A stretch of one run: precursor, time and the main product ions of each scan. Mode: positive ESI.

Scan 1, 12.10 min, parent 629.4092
strong (>30%): 215.0488 283.2762 354.9007 359.9561 362.9385 438.4260 467.8099 498.9109 508.7984 530.3160 555.2689 610.4249 626.9209 627.3598

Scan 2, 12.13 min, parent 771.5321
strong (>30%): 158.9620 226.9508 498.9041
medium (5-30%): 167.9810 185.9898 195.0026 325.0590 340.2828 360.8172 362.9304 430.9093 455.7957 479.1915 493.2425

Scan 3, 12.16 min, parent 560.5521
strong (>30%): 156.9484 156.9933 217.1077 239.1368 308.3076 381.8748 387.2121 434.9043 437.2675 461.6800 495.5074 528.8181 529.3139 558.3376

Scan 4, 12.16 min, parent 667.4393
strong (>30%): 629.3745 630.3757
medium (5-30%): 123.0901 158.9682 209.8057 226.9511 331.7267 401.9330 539.3519 581.2977 642.4021 664.4310 665.3975 665.5363

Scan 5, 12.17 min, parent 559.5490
strong (>30%): 270.9660 294.9604 353.2272 391.4170 411.2690 412.9452 428.2265 508.1209 511.3011 529.3084 556.5515 556.6266 557.0991 557.5540

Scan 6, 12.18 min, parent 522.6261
strong (>30%): 158.9665 171.0611 184.8871 216.9377 239.1340 298.3436 327.2057 407.9631 432.1827 434.1579 455.3230 461.2660 488.7726 519.4175

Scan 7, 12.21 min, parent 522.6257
strong (>30%): 169.0089 261.1365 265.1028 326.8243 430.9054 455.2478 455.3193 457.3065 467.7236 490.8294 503.3288 504.3068 519.4128 519.8256

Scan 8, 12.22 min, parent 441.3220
strong (>30%): 132.9872 226.9504 242.0499 243.9480 265.9561 371.2300 395.4771 399.2529 420.4498 437.2324 438.2398 438.7834 439.2391 439.2732

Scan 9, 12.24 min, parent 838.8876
strong (>30%): 226.9513 430.9142 566.8922
medium (5-30%): 158.9640 173.0784 266.0384 362.9252 498.9013 526.2767 540.8403 702.8638 774.5046 835.6244 836.5126

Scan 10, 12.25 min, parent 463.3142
strong (>30%): 149.0223 226.9490 250.7598 273.7300 274.1054 275.1605 285.9944 309.1043 394.2039 394.2513 411.9866 424.3137 460.2945 461.4146

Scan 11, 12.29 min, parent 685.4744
strong (>30%): 683.4351
medium (5-30%): 207.0339 226.9514 257.0976 259.1146 300.9908 362.9247 430.9132 586.8367 613.3342 655.9978 667.5444 681.4095
weak (<5%): 606.6464

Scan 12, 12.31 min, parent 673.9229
strong (>30%): 629.3705 630.3765
medium (5-30%): 158.9631 226.9545 401.9306 430.9192 469.9255 537.9003 631.3746 631.4608 669.9368 671.4011 671.5767 672.4139

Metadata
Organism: Pseudomonas
Acquired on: maXis
Preparation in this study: Bacterial cultures extracted with ethyl acetate or methanol; LC-MS on a maXis qTOF.
Extract: ethyl acetate
Study: Pseudomonas Isolates HumanLung CF
Repository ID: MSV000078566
